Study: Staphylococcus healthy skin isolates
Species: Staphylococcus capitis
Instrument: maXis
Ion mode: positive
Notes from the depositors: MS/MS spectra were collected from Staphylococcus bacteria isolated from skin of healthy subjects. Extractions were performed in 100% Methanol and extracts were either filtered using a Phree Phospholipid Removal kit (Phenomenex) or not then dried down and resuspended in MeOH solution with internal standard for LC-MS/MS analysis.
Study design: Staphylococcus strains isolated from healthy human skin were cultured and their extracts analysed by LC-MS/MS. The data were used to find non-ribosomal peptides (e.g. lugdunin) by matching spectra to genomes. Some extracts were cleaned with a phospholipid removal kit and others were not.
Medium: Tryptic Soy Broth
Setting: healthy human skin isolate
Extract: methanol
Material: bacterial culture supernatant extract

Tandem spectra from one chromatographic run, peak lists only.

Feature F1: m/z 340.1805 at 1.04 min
	244.1298 ... 999
	227.1021 ... 358
	266.1230 ... 354
	323.1462 ... 243
	245.1333 ... 233
	147.0757 ... 229
	110.0714 ... 217
	249.0992 ... 182
	305.1363 ... 153
	288.1090 ... 111
	324.1438 ... 100
	101.0699 ... 96
	267.1359 ... 74
	86.0982 ... 67
	155.0865 ... 65
	260.1185 ... 62
	115.0885 ... 60
	221.0994 ... 54
	246.1359 ... 54
	299.1686 ... 53
	241.0779 ... 53
	263.1006 ... 50

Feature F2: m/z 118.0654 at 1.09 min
	118.0655 ... 999
	91.0541 ... 85

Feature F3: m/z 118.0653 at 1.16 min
	118.0647 ... 999
	117.0606 ... 205

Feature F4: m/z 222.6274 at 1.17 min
	130.0513 ... 999
	173.1267 ... 671
	201.1252 ... 442
	213.1586 ... 310
	84.0489 ... 236
	184.0914 ... 163
	211.1446 ... 163
	165.1017 ... 150
	133.0540 ... 147
	214.1239 ... 147
	130.0093 ... 142
	163.1151 ... 140
	177.0520 ... 130
	110.0821 ... 127
	166.0920 ... 125
	187.1377 ... 125
	101.1101 ... 122
	165.0533 ... 122
	88.0388 ... 117
	115.0829 ... 102
	196.1214 ... 94
	199.1002 ... 94

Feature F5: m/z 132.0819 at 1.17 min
	132.0833 ... 999
	86.0984 ... 479
	95.0576 ... 65
	103.0530 ... 64
	91.0510 ... 52
	120.8685 ... 17
	117.0615 ... 15

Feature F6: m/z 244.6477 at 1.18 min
	129.1031 ... 999
	217.1327 ... 947
	98.0575 ... 525
	104.0562 ... 492
	199.1474 ... 459
	147.1125 ... 376
	183.1445 ... 369
	227.1396 ... 339
	211.1505 ... 317
	226.1405 ... 317
	155.0975 ... 283
	167.0930 ... 269
	130.0504 ... 257
	201.0992 ... 257
	99.0896 ... 254
	181.0870 ... 246
	198.1780 ... 246
	130.0724 ... 224
	222.9997 ... 220
	173.0564 ... 213
	225.0650 ... 205
	114.0604 ... 194

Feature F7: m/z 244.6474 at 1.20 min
	217.1340 ... 999
	84.0817 ... 682
	183.1480 ... 550
	147.1091 ... 546
	181.0984 ... 407
	129.1048 ... 356
	243.1364 ... 352
	102.0926 ... 341
	104.0514 ... 318
	187.0836 ... 318
	86.0998 ... 306
	131.1177 ... 306
	218.1383 ... 290
	147.0702 ... 279
	239.1523 ... 279
	212.1505 ... 263
	122.0695 ... 259
	182.0837 ... 259
	98.0626 ... 256
	130.0605 ... 252
	227.1468 ... 252
	197.1326 ... 248

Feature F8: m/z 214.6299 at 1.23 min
	130.0497 ... 999
	157.1339 ... 582
	168.1013 ... 516
	101.0748 ... 390
	169.1399 ... 366
	102.0574 ... 354
	185.1345 ... 306
	192.1275 ... 222
	130.0194 ... 219
	147.1124 ... 207
	166.1221 ... 198
	197.1190 ... 198
	213.0900 ... 198
	170.0630 ... 195
	84.0467 ... 186
	112.0480 ... 186
	86.0534 ... 183
	177.1039 ... 174
	198.1615 ... 168
	196.0921 ... 165
	116.0886 ... 159
	180.1015 ... 156

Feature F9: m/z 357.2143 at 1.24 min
	242.1513 ... 999
	357.2142 ... 839
	244.1369 ... 290
	133.0621 ... 200
	268.1667 ... 196
	211.1465 ... 116
	242.1183 ... 103
	355.1687 ... 102
	211.1081 ... 97
	227.1765 ... 95
	339.2042 ... 95
	245.1110 ... 94
	212.0896 ... 87
	243.1306 ... 86
	339.1719 ... 82
	195.1533 ... 68
	243.1603 ... 68
	199.1089 ... 65
	222.1250 ... 65
	246.1360 ... 63
	237.0838 ... 60
	127.0814 ... 60

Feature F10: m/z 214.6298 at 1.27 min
	130.0508 ... 999
	185.1279 ... 371
	115.0896 ... 163
	84.0445 ... 155
	143.1163 ... 144
	169.1370 ... 125
	168.1089 ... 115
	116.0732 ... 109
	213.1217 ... 94
	198.0718 ... 83
	157.1315 ... 82
	156.0847 ... 80
	130.0288 ... 78
	126.0543 ... 68
	117.0691 ... 66
	86.0974 ... 64
	213.0922 ... 63
	185.0816 ... 61
	110.0611 ... 57
	131.0499 ... 55
	86.0862 ... 53
	187.1360 ... 53

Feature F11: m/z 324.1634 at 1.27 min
	272.1367 ... 999
	229.1571 ... 666
	244.1687 ... 217
	178.0934 ... 185
	213.1239 ... 185
	273.1435 ... 166
	86.0932 ... 157
	102.0583 ... 157
	182.1033 ... 152
	226.1262 ... 152
	315.1428 ... 150
	173.1325 ... 145
	297.1886 ... 136
	259.1371 ... 135
	275.0968 ... 135
	301.1721 ... 135
	173.1139 ... 133
	230.1536 ... 129
	235.0834 ... 128
	256.1415 ... 128
	85.0275 ... 126
	237.0788 ... 126

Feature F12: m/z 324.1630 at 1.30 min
	272.1375 ... 999
	273.1382 ... 220
	301.1600 ... 215
	229.1560 ... 198
	255.1144 ... 141
	315.2008 ... 130
	183.1511 ... 129
	213.0930 ... 125
	301.1264 ... 118
	229.1262 ... 117
	211.1049 ... 113
	226.1261 ... 112
	219.1467 ... 108
	201.0810 ... 103
	235.1217 ... 102
	183.1175 ... 98
	266.1550 ... 97
	322.1424 ... 97
	166.0821 ... 96
	278.1285 ... 91
	192.1027 ... 90
	230.1487 ... 87

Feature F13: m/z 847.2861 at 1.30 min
	847.2844 ... 999
	244.1302 ... 266
	474.1808 ... 171
	328.1160 ... 159
	310.1136 ... 142
	276.1354 ... 134
	428.2525 ... 123
	807.9825 ... 115
	808.0159 ... 115
	282.1121 ... 112
	444.2517 ... 94
	749.3063 ... 90
	259.1082 ... 89
	457.1684 ... 85
	732.2852 ... 68
	582.3250 ... 62
	147.0760 ... 61
	309.1186 ... 59
	258.1079 ... 58
	245.1235 ... 56
	329.1260 ... 54
	345.1445 ... 53

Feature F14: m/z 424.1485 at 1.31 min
	147.0751 ... 999
	130.0495 ... 433
	277.1261 ... 324
	241.0827 ... 310
	120.0836 ... 260
	185.1656 ... 241
	244.1194 ... 240
	102.0562 ... 196
	310.1020 ... 195
	197.1312 ... 189
	259.1192 ... 180
	259.0976 ... 175
	387.1737 ... 165
	276.1205 ... 158
	277.1553 ... 156
	329.1271 ... 151
	228.1311 ... 146
	303.1759 ... 141
	323.1457 ... 135
	328.1290 ... 128
	229.1531 ... 123
	349.1601 ... 120

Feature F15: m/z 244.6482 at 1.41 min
	217.1360 ... 999
	120.0843 ... 673
	84.0808 ... 644
	147.1158 ... 516
	129.1047 ... 339
	227.1468 ... 335
	130.0855 ... 326
	183.1155 ... 262
	229.1358 ... 261
	115.0894 ... 228
	199.1016 ... 201
	209.1290 ... 197
	156.0755 ... 172
	217.0937 ... 172
	86.0992 ... 147
	167.1118 ... 147
	198.1370 ... 143
	225.1117 ... 143
	226.1609 ... 141
	121.0668 ... 130
	148.1141 ... 125
	132.0820 ... 121

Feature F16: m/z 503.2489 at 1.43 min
	503.2472 ... 999
	187.1078 ... 463
	243.1118 ... 434
	372.1558 ... 349
	244.1272 ... 325
	244.1013 ... 202
	226.0796 ... 173
	344.1827 ... 130
	331.1599 ... 124
	500.2822 ... 123
	227.1012 ... 121
	241.0896 ... 108
	486.2268 ... 108
	261.1455 ... 107
	203.1050 ... 105
	501.2507 ... 103
	345.1888 ... 100
	469.2021 ... 98
	205.0928 ... 82
	215.1353 ... 81
	373.1140 ... 79
	298.1430 ... 70

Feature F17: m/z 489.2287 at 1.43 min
	229.1561 ... 999
	231.0998 ... 579
	182.0428 ... 380
	487.2695 ... 346
	244.1408 ... 339
	244.1653 ... 330
	147.0796 ... 284
	245.0791 ... 242
	489.2286 ... 233
	486.2603 ... 213
	263.1364 ... 208
	228.1318 ... 194
	260.1653 ... 180
	203.1029 ... 179
	263.0959 ... 176
	240.1370 ... 161
	261.0960 ... 160
	217.1305 ... 159
	232.1035 ... 154
	263.0688 ... 146
	199.1844 ... 145
	230.1566 ... 140

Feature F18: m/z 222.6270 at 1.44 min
	130.0514 ... 999
	173.1319 ... 948
	201.1216 ... 201
	115.0889 ... 148
	84.0441 ... 145
	213.1620 ... 133
	174.1339 ... 126
	126.0934 ... 103
	213.1321 ... 101
	181.1020 ... 97
	185.1546 ... 95
	196.1233 ... 93
	176.0909 ... 90
	211.1521 ... 90
	88.0390 ... 85
	166.1169 ... 83
	149.0266 ... 78
	130.0240 ... 76
	178.0764 ... 76
	131.0560 ... 75
	102.0596 ... 69
	115.0637 ... 65

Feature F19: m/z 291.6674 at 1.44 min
	215.1400 ... 999
	240.1296 ... 569
	129.1003 ... 370
	245.1466 ... 358
	247.1078 ... 337
	84.0821 ... 335
	260.1490 ... 328
	118.0826 ... 296
	240.0954 ... 246
	219.1573 ... 230
	275.1490 ... 227
	283.1647 ... 205
	244.1276 ... 202
	244.1681 ... 181
	84.0481 ... 175
	110.0724 ... 174
	251.1489 ... 151
	213.0959 ... 145
	239.1525 ... 142
	166.0932 ... 140
	129.0751 ... 136
	163.1259 ... 136

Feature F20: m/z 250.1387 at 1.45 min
	120.0817 ... 999
	156.0788 ... 744
	235.1198 ... 312
	219.1507 ... 291
	236.1213 ... 207
	102.0482 ... 178
	110.0705 ... 159
	247.1377 ... 144
	213.0909 ... 95
	219.1254 ... 92
	157.0855 ... 88
	248.1493 ... 84
	220.1428 ... 74
	220.1204 ... 72
	229.2436 ... 72
	129.1058 ... 70
	195.1493 ... 69
	104.0532 ... 68
	163.1201 ... 65
	232.1516 ... 63
	246.1896 ... 63
	183.1492 ... 62

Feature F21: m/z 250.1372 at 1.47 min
	120.0829 ... 999
	156.0824 ... 715
	219.1466 ... 630
	247.1441 ... 372
	235.1192 ... 300
	110.0708 ... 275
	104.0559 ... 173
	220.1553 ... 163
	231.1135 ... 135
	250.1376 ... 135
	232.1023 ... 133
	204.1288 ... 128
	121.0782 ... 126
	246.0611 ... 125
	111.0503 ... 121
	193.0302 ... 119
	175.0804 ... 114
	226.1369 ... 114
	130.0630 ... 109
	232.0640 ... 104
	102.0537 ... 102
	129.1110 ... 100

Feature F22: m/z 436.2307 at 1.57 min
	244.1304 ... 999
	203.1033 ... 799
	245.1331 ... 128
	428.2480 ... 126
	436.2244 ... 81
	207.1113 ... 69
	204.1101 ... 61
	217.1173 ... 58
	246.1286 ... 58
	230.1173 ... 48
	173.0956 ... 42
	148.0558 ... 38
	147.0742 ... 36
	205.0998 ... 35
	173.0615 ... 34
	235.1058 ... 33
	136.0783 ... 32
	240.0958 ... 32
	173.1265 ... 31
	266.1256 ... 31
	188.0719 ... 30
	129.1069 ... 30

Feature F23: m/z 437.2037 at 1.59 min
	244.1302 ... 999
	203.1027 ... 644
	428.2447 ... 141
	245.1301 ... 82
	230.1127 ... 71
	227.1056 ... 65
	204.1113 ... 56
	235.1213 ... 54
	156.0782 ... 53
	207.1098 ... 46
	213.1194 ... 45
	215.1403 ... 35
	116.0726 ... 34
	288.1155 ... 31
	175.0945 ... 30
	186.0912 ... 29
	190.0928 ... 29
	171.1124 ... 28
	185.0899 ... 28
	173.0893 ... 27
	205.1018 ... 26
	323.1748 ... 26

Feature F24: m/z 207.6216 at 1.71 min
	130.0482 ... 999
	130.0307 ... 344
	143.1182 ... 263
	115.0888 ... 255
	84.0429 ... 249
	171.1059 ... 159
	147.0807 ... 111
	156.0789 ... 110
	190.0978 ... 107
	172.1191 ... 88
	103.0547 ... 79
	110.0752 ... 79
	183.1592 ... 79
	112.0886 ... 78
	198.1266 ... 71
	160.0703 ... 70
	187.0738 ... 70
	189.0749 ... 67
	120.0848 ... 66
	203.0824 ... 66
	86.0927 ... 64
	116.0694 ... 64

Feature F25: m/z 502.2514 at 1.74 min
	187.1078 ... 999
	344.1815 ... 666
	502.2507 ... 579
	227.1012 ... 190
	244.1308 ... 186
	500.2754 ... 186
	345.1846 ... 121
	199.1086 ... 120
	188.1112 ... 95
	229.1193 ... 87
	316.1500 ... 86
	301.1524 ... 85
	217.0860 ... 64
	261.1437 ... 51
	331.1592 ... 50
	228.1059 ... 49
	414.2408 ... 46
	286.1787 ... 45
	244.0945 ... 44
	247.1298 ... 44
	189.1122 ... 40
	484.2471 ... 38

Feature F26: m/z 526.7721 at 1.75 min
	203.1046 ... 999
	341.2168 ... 930
	526.7701 ... 642
	244.1303 ... 595
	110.0730 ... 438
	223.1482 ... 427
	244.1676 ... 383
	327.1649 ... 313
	342.2211 ... 218
	251.1497 ... 213
	361.1994 ... 187
	286.1794 ... 181
	379.2105 ... 154
	156.0781 ... 150
	215.1407 ... 147
	224.1587 ... 143
	230.1148 ... 134
	249.0940 ... 134
	240.1377 ... 133
	239.1510 ... 131
	286.1561 ... 131
	318.1298 ... 122

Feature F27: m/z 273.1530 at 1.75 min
	215.1389 ... 999
	116.0709 ... 922
	230.1151 ... 906
	129.1020 ... 876
	184.0956 ... 799
	86.0968 ... 791
	254.1513 ... 776
	201.1229 ... 768
	246.1785 ... 722
	98.0946 ... 707
	100.0757 ... 707
	187.1083 ... 707
	213.0907 ... 676
	264.1359 ... 668
	136.0821 ... 623
	259.1007 ... 584
	187.0752 ... 538
	263.0997 ... 530
	147.0918 ... 522
	98.0613 ... 515
	199.1223 ... 515
	222.1720 ... 515

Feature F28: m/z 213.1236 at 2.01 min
	213.1245 ... 999
	185.1672 ... 220
	116.0708 ... 59
	168.0787 ... 51
	184.1319 ... 32
	129.1058 ... 27
	119.0488 ... 26
	162.0005 ... 23

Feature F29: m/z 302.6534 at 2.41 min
	116.0705 ... 999
	261.1202 ... 281
	136.0727 ... 276
	143.1180 ... 191
	197.1254 ... 176
	233.1300 ... 173
	285.1219 ... 158
	227.1042 ... 123
	171.1160 ... 123
	169.1337 ... 121
	102.0477 ... 109
	86.0987 ... 99
	301.1428 ... 92
	301.1126 ... 91
	240.1364 ... 87
	228.1116 ... 71
	212.1381 ... 68
	98.0635 ... 51
	170.0574 ... 48
	173.1223 ... 48
	105.0519 ... 47
	228.0754 ... 47

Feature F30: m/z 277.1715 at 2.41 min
	211.1439 ... 999
	244.1272 ... 426
	101.0777 ... 305
	183.1490 ... 305
	249.1552 ... 285
	129.1068 ... 265
	227.1441 ... 260
	227.0933 ... 252
	86.0979 ... 242
	101.1024 ... 237
	129.9959 ... 224
	102.0494 ... 207
	130.0453 ... 207
	147.0773 ... 207
	178.1276 ... 207
	116.0736 ... 197
	213.0934 ... 189
	197.1206 ... 184
	212.1468 ... 174
	155.0620 ... 169
	172.1090 ... 164
	258.1391 ... 164

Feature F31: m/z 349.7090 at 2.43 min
	143.1182 ... 999
	171.1131 ... 994
	217.1196 ... 879
	183.1504 ... 688
	312.1917 ... 538
	211.1461 ... 425
	318.1673 ... 261
	199.1094 ... 216
	268.1681 ... 127
	313.1940 ... 96
	120.0668 ... 95
	294.1795 ... 95
	171.1503 ... 84
	215.1411 ... 81
	300.1565 ... 79
	244.1673 ... 75
	218.1222 ... 72
	144.1211 ... 70
	212.1470 ... 69
	256.1300 ... 61
	172.1182 ... 60
	181.0969 ... 51

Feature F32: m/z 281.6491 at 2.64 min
	229.1565 ... 999
	203.1030 ... 935
	185.0960 ... 803
	104.0532 ... 670
	246.1480 ... 466
	175.1069 ... 404
	132.0987 ... 300
	169.0974 ... 238
	247.1438 ... 233
	159.0730 ... 222
	280.1285 ... 201
	230.1575 ... 193
	157.0978 ... 190
	186.1227 ... 187
	96.0478 ... 171
	158.0594 ... 171
	205.0972 ... 171
	86.0742 ... 169
	266.1134 ... 169
	87.1005 ... 161
	110.0757 ... 161
	172.1195 ... 158

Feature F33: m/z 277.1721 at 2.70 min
	212.1028 ... 999
	229.1554 ... 544
	86.0993 ... 427
	184.1074 ... 335
	211.1479 ... 218
	183.1478 ... 213
	184.1441 ... 213
	167.0855 ... 205
	195.0716 ... 200
	196.0567 ... 183
	87.0577 ... 155
	229.1241 ... 152
	168.0595 ... 146
	98.0653 ... 141
	143.1207 ... 141
	178.0020 ... 139
	91.0495 ... 133
	259.0631 ... 133
	189.1149 ... 128
	230.1079 ... 126
	244.1147 ... 122
	185.1159 ... 120

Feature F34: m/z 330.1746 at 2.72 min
	245.1163 ... 999
	217.1341 ... 456
	171.1135 ... 255
	268.1661 ... 244
	148.0608 ... 229
	143.1183 ... 152
	246.1166 ... 129
	227.1019 ... 114
	102.0543 ... 89
	116.0732 ... 82
	120.0829 ... 76
	316.1677 ... 63
	169.0951 ... 59
	185.1640 ... 51
	330.1776 ... 49
	269.1690 ... 45
	213.1599 ... 40
	171.0827 ... 37
	172.1185 ... 32
	130.0494 ... 28
	128.1030 ... 27
	228.1054 ... 26

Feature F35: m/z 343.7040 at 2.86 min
	229.1557 ... 999
	214.1309 ... 215
	230.1581 ... 136
	278.1563 ... 91
	169.1105 ... 89
	197.1047 ... 64
	311.1852 ... 40
	215.1357 ... 31
	112.0871 ... 29
	343.7040 ... 27
	217.1354 ... 26
	186.1351 ... 25
	116.0714 ... 24
	155.0830 ... 23
	183.1511 ... 22
	230.1164 ... 20

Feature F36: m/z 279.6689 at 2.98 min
	120.0823 ... 999
	166.0871 ... 641
	199.1445 ... 484
	171.1487 ... 430
	182.1174 ... 180
	197.1255 ... 144
	263.1398 ... 132
	195.1168 ... 130
	264.1429 ... 104
	183.1310 ... 90
	171.1198 ... 83
	180.1095 ... 80
	169.1351 ... 65
	167.1205 ... 56
	172.1572 ... 47
	86.0964 ... 44
	168.1167 ... 44
	120.0395 ... 41
	200.1476 ... 38
	149.0642 ... 36
	198.1305 ... 36
	120.0275 ... 34

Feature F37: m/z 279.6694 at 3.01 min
	120.0819 ... 999
	166.0867 ... 743
	171.1487 ... 702
	199.1463 ... 672
	167.1169 ... 257
	197.1316 ... 194
	263.1321 ... 191
	120.0627 ... 139
	200.1503 ... 134
	121.0835 ... 121
	169.1353 ... 114
	224.1762 ... 102
	178.0872 ... 88
	182.1204 ... 88
	168.1195 ... 80
	93.0727 ... 76
	98.0597 ... 76
	183.1333 ... 74
	165.1049 ... 72
	120.0292 ... 71
	192.0912 ... 68
	86.0953 ... 67

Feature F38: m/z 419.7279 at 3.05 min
	230.1140 ... 999
	365.2188 ... 154
	231.1176 ... 134
	217.1339 ... 89
	337.2251 ... 84
	252.1359 ... 84
	245.1266 ... 77
	183.1485 ... 70
	213.0891 ... 64
	399.2031 ... 64
	155.0814 ... 48
	240.1715 ... 33
	133.0628 ... 33
	229.1510 ... 32
	211.1444 ... 23
	338.2248 ... 22
	120.0773 ... 20

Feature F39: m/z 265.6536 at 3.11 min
	155.0847 ... 999
	127.0832 ... 744
	86.0967 ... 620
	120.0800 ... 527
	155.0633 ... 331
	132.1052 ... 315
	183.1517 ... 293
	245.1144 ... 260
	256.1448 ... 258
	138.0785 ... 226
	229.1488 ... 191
	199.1261 ... 184
	243.1410 ... 138
	257.1386 ... 138
	90.0522 ... 124
	218.1378 ... 124
	132.0853 ... 119
	228.1559 ... 114
	246.1287 ... 114
	217.1326 ... 107
	156.0897 ... 98
	149.0684 ... 95

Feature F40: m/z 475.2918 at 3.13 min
	229.1555 ... 999
	475.2921 ... 326
	230.1590 ... 221
	183.1504 ... 162
	473.2737 ... 148
	217.1348 ... 114
	211.1445 ... 86
	247.1454 ... 85
	120.0788 ... 85
	169.1340 ... 75
	245.1305 ... 75
	360.2205 ... 65
	263.1393 ... 64
	219.1457 ... 49
	376.2309 ... 48
	116.0692 ... 45
	199.0786 ... 41
	247.1085 ... 41
	279.1718 ... 40
	372.1941 ... 38
	197.1339 ... 37
	245.1040 ... 34

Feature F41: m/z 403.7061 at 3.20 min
	245.1141 ... 999
	116.0698 ... 610
	247.1456 ... 346
	120.0815 ... 204
	318.1739 ... 159
	219.1526 ... 142
	271.1395 ... 129
	229.1541 ... 128
	116.0517 ... 122
	185.1659 ... 110
	148.0616 ... 106
	343.1805 ... 91
	218.1168 ... 89
	217.1191 ... 87
	86.0912 ... 85
	248.1957 ... 84
	115.0912 ... 83
	201.1335 ... 79
	246.1203 ... 76
	348.1606 ... 71
	206.0927 ... 70
	217.1353 ... 70

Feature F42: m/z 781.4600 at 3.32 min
	229.1557 ... 999
	244.1263 ... 691
	183.1488 ... 551
	245.1293 ... 497
	217.1266 ... 342
	326.2052 ... 335
	365.1833 ... 333
	323.1671 ... 324
	594.3144 ... 320
	365.2291 ... 310
	779.3924 ... 304
	440.2432 ... 297
	300.1490 ... 277
	184.1105 ... 245
	240.1736 ... 241
	296.1396 ... 239
	346.1464 ... 236
	212.1051 ... 232
	224.1477 ... 230
	263.1342 ... 230
	247.1283 ... 227
	187.1057 ... 214

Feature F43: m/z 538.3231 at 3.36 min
	215.1385 ... 999
	116.0714 ... 170
	538.3254 ... 163
	229.1594 ... 145
	244.1275 ... 105
	216.1437 ... 101
	326.2103 ... 83
	183.1147 ... 74
	328.2212 ... 73
	201.1198 ... 63
	169.1380 ... 63
	185.1315 ... 63
	228.1305 ... 57
	213.1257 ... 54
	284.1218 ... 53
	197.1233 ... 53
	183.1463 ... 51
	243.1376 ... 51
	187.1157 ... 46
	324.2269 ... 45
	340.1697 ... 43
	520.2886 ... 43

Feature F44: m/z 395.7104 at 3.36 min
	229.1558 ... 999
	261.1201 ... 291
	233.1287 ... 288
	217.1333 ... 272
	245.1310 ... 268
	136.0778 ... 203
	116.0733 ... 145
	120.0790 ... 137
	302.1508 ... 124
	350.2118 ... 112
	330.1624 ... 110
	246.1259 ... 109
	230.1593 ... 104
	350.1805 ... 103
	376.2041 ... 101
	183.1492 ... 97
	231.1194 ... 97
	279.1349 ... 95
	86.0960 ... 95
	394.1864 ... 91
	383.2240 ... 83
	169.1381 ... 79

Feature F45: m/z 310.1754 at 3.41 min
	310.1711 ... 999
	264.1572 ... 810
	193.1053 ... 252
	244.1718 ... 191
	154.0924 ... 175
	152.0663 ... 120
	194.1033 ... 118
	202.1242 ... 114
	110.0581 ... 111
	198.0783 ... 111
	293.1402 ... 107
	188.0709 ... 103
	117.0932 ... 99
	180.0323 ... 97
	165.1011 ... 95
	265.1593 ... 95
	254.1216 ... 93
	149.1125 ... 88
	212.0703 ... 88
	237.1467 ... 84
	263.1431 ... 76
	295.1089 ... 74

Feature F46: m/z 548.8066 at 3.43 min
	230.1135 ... 999
	245.1138 ... 951
	229.1554 ... 625
	231.0979 ... 246
	211.1463 ... 244
	263.1402 ... 228
	235.1423 ... 225
	183.1495 ... 204
	217.1330 ... 186
	271.1658 ... 171
	120.0807 ... 147
	244.1324 ... 132
	171.1129 ... 127
	270.1827 ... 124
	246.1173 ... 121
	455.2667 ... 115
	116.0729 ... 109
	342.1846 ... 105
	213.0885 ... 94
	144.1051 ... 93
	195.1124 ... 87
	252.1307 ... 83

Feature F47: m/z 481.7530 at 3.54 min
	120.0810 ... 999
	223.1082 ... 858
	227.1031 ... 417
	245.1287 ... 239
	326.1721 ... 198
	171.1128 ... 176
	229.1559 ... 143
	217.1298 ... 138
	224.1122 ... 137
	471.2258 ... 114
	199.1064 ... 113
	121.0852 ... 105
	415.2347 ... 77
	218.1388 ... 73
	116.0706 ... 71
	228.1061 ... 70
	246.1321 ... 65
	387.2411 ... 65
	268.1628 ... 64
	247.1434 ... 61
	316.1656 ... 60
	322.1715 ... 52

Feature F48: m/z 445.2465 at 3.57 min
	229.1560 ... 999
	235.1420 ... 462
	263.1422 ... 391
	217.1336 ... 358
	383.2303 ... 341
	136.0753 ... 340
	286.1673 ... 269
	116.0724 ... 252
	173.1308 ... 220
	120.0832 ... 200
	245.1277 ... 162
	230.1585 ... 148
	244.1221 ... 134
	284.1422 ... 125
	399.2160 ... 123
	273.1423 ... 104
	380.2112 ... 100
	252.1116 ... 98
	400.2095 ... 86
	264.1440 ... 81
	365.2180 ... 81
	399.1763 ... 81

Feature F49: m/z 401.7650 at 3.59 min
	229.1551 ... 999
	251.1492 ... 576
	376.1995 ... 281
	249.0957 ... 190
	364.2311 ... 174
	230.1600 ... 172
	234.1234 ... 170
	211.1435 ... 146
	279.1473 ... 128
	235.1484 ... 123
	233.1414 ... 106
	132.1045 ... 96
	244.1306 ... 96
	261.1344 ... 78
	116.0584 ... 75
	330.2083 ... 72
	400.1746 ... 71
	136.0757 ... 69
	319.2088 ... 68
	346.2224 ... 66
	291.2132 ... 64
	310.2062 ... 63

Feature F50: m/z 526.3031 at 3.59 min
	526.3035 ... 999
	215.1386 ... 553
	229.1538 ... 356
	171.0907 ... 342
	312.1692 ... 292
	395.2296 ... 221
	413.2193 ... 188
	116.0727 ... 185
	227.1524 ... 161
	232.1221 ... 137
	284.1785 ... 121
	230.1562 ... 95
	183.1516 ... 86
	228.1584 ... 82
	524.3138 ... 82
	255.1357 ... 77
	158.0872 ... 74
	239.1610 ... 73
	295.1773 ... 71
	253.0978 ... 67
	230.1160 ... 65
	188.1151 ... 64

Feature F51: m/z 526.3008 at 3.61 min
	526.3025 ... 999
	215.1400 ... 458
	227.1568 ... 420
	312.1722 ... 369
	229.1532 ... 314
	395.2292 ... 219
	116.0712 ... 205
	181.0928 ... 154
	268.1522 ... 140
	171.0941 ... 139
	413.2191 ... 124
	524.3000 ... 120
	284.1754 ... 114
	169.1343 ... 102
	228.1562 ... 97
	183.1506 ... 92
	263.1322 ... 92
	269.1081 ... 83
	265.1501 ... 81
	396.2357 ... 74
	287.1410 ... 71
	264.1419 ... 70

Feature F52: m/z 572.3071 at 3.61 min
	229.1564 ... 999
	230.1146 ... 341
	197.0921 ... 244
	245.1288 ... 143
	230.1596 ... 127
	344.1780 ... 117
	116.0705 ... 104
	231.0835 ... 96
	244.1281 ... 94
	399.1929 ... 92
	183.1538 ... 91
	343.1745 ... 80
	231.1154 ... 77
	215.1363 ... 67
	326.2121 ... 66
	342.1871 ... 65
	216.1505 ... 64
	201.1254 ... 64
	200.1440 ... 59
	217.1342 ... 56
	572.3157 ... 55
	263.1414 ... 52

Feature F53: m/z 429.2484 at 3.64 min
	229.1522 ... 999
	429.2464 ... 932
	299.1059 ... 626
	298.1744 ... 521
	116.0711 ... 428
	316.1623 ... 342
	174.0620 ... 313
	317.1717 ... 296
	247.1282 ... 231
	230.1578 ... 229
	312.1634 ... 225
	167.0634 ... 216
	159.0913 ... 212
	228.1555 ... 212
	300.1073 ... 208
	211.1451 ... 191
	271.0909 ... 183
	199.0701 ... 178
	215.1359 ... 172
	325.1009 ... 168
	130.0669 ... 166
	120.0799 ... 145

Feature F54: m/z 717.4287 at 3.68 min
	229.1564 ... 999
	717.4277 ... 909
	279.1452 ... 793
	166.0612 ... 331
	489.2787 ... 330
	376.2013 ... 299
	439.2888 ... 249
	183.1510 ... 220
	261.1352 ... 181
	326.2104 ... 170
	230.1127 ... 167
	363.1718 ... 156
	461.2921 ... 144
	715.4048 ... 132
	211.1479 ... 110
	230.1611 ... 106
	249.1339 ... 103
	244.1326 ... 101
	251.1505 ... 94
	245.1135 ... 88
	120.0809 ... 87
	487.2783 ... 86

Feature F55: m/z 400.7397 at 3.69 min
	116.0678 ... 999
	171.1517 ... 725
	229.1568 ... 646
	230.1591 ... 548
	86.0994 ... 454
	244.1292 ... 360
	297.1758 ... 319
	362.1783 ... 315
	335.1864 ... 304
	136.0724 ... 263
	228.1011 ... 263
	175.1061 ... 259
	128.1102 ... 255
	271.1313 ... 252
	133.0416 ... 244
	399.2249 ... 240
	181.0784 ... 233
	116.0395 ... 210
	177.1047 ... 210
	200.1010 ... 207
	229.1264 ... 203
	132.8722 ... 199

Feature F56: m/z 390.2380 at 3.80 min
	277.1551 ... 999
	273.1587 ... 428
	291.1546 ... 351
	143.1131 ... 297
	188.1406 ... 297
	183.1636 ... 285
	212.1038 ... 262
	326.2455 ... 262
	329.3591 ... 262
	228.1420 ... 255
	189.1237 ... 239
	211.1412 ... 239
	116.0714 ... 232
	244.1389 ... 232
	86.0916 ... 228
	217.0556 ... 220
	183.1339 ... 212
	388.1389 ... 197
	245.1324 ... 189
	227.0830 ... 185
	105.0714 ... 170
	167.1162 ... 170

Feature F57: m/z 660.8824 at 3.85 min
	344.1834 ... 999
	230.1121 ... 549
	245.1186 ... 390
	229.1550 ... 305
	227.1013 ... 194
	217.1313 ... 176
	261.1216 ... 175
	395.2606 ... 175
	197.1273 ... 173
	659.3344 ... 169
	201.1231 ... 163
	233.1352 ... 163
	342.1811 ... 161
	211.1479 ... 156
	376.1783 ... 156
	383.2287 ... 151
	247.1335 ... 144
	102.0533 ... 141
	246.1145 ... 134
	169.1356 ... 128
	173.0997 ... 117
	511.2586 ... 113

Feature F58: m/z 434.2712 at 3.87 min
	197.1310 ... 999
	296.1992 ... 952
	395.2650 ... 931
	132.1012 ... 532
	393.2535 ... 373
	279.1722 ... 352
	395.2303 ... 321
	367.2720 ... 251
	212.1403 ... 249
	294.1799 ... 246
	396.2483 ... 242
	295.1831 ... 230
	116.0730 ... 185
	296.1686 ... 185
	169.1399 ... 181
	367.2384 ... 171
	161.1102 ... 166
	243.0625 ... 166
	193.1343 ... 164
	284.1273 ... 162
	394.2551 ... 162
	198.1235 ... 160

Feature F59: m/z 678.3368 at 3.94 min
	678.3363 ... 999
	325.1435 ... 924
	258.0587 ... 835
	326.2082 ... 479
	211.1417 ... 464
	353.1331 ... 438
	183.1499 ... 409
	245.1149 ... 359
	229.1549 ... 259
	230.1142 ... 192
	563.2809 ... 159
	215.1416 ... 144
	344.1852 ... 134
	326.1469 ... 122
	212.0509 ... 116
	217.1300 ... 104
	240.0438 ... 96
	354.1260 ... 95
	455.2569 ... 95
	212.1447 ... 91
	116.0718 ... 83
	230.1641 ... 76

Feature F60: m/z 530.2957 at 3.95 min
	229.1541 ... 999
	530.3002 ... 415
	116.0702 ... 222
	326.2105 ... 99
	222.1965 ... 98
	283.1096 ... 95
	376.1881 ... 95
	215.1361 ... 94
	257.1772 ... 91
	229.0882 ... 88
	115.0823 ... 86
	430.6621 ... 85
	148.0818 ... 84
	230.1618 ... 84
	278.1201 ... 82
	245.1422 ... 81
	273.1358 ... 81
	281.1520 ... 80
	313.1631 ... 79
	325.1865 ... 78
	414.2627 ... 78
	239.1763 ... 77

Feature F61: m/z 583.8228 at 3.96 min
	344.1781 ... 999
	229.1556 ... 828
	360.1967 ... 694
	213.1647 ... 448
	263.1377 ... 433
	241.1544 ... 429
	244.1310 ... 413
	342.1849 ... 395
	245.1273 ... 311
	116.0698 ... 299
	227.1259 ... 226
	183.1519 ... 199
	227.1095 ... 189
	316.1964 ... 173
	322.1816 ... 171
	273.1420 ... 167
	184.1140 ... 165
	345.1844 ... 157
	200.1447 ... 155
	247.1235 ... 153
	427.2430 ... 153
	553.3223 ... 153

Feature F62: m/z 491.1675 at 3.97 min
	223.1456 ... 999
	194.1172 ... 810
	279.1342 ... 799
	229.1548 ... 576
	348.1917 ... 343
	447.2678 ... 278
	376.1932 ... 247
	251.1354 ... 218
	269.1449 ... 215
	215.1465 ... 161
	491.1669 ... 147
	230.1568 ... 137
	376.1607 ... 136
	116.0751 ... 127
	224.1493 ... 119
	377.1794 ... 109
	177.1130 ... 94
	475.2537 ... 82
	98.0912 ... 81
	195.1022 ... 80
	247.1507 ... 77
	98.0619 ... 72

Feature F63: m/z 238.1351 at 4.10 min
	238.1351 ... 999
	163.0753 ... 709
	105.0330 ... 78
	117.0934 ... 66
	145.0688 ... 42
	150.0138 ... 31
	75.0436 ... 30
	103.0685 ... 27
	181.1595 ... 24
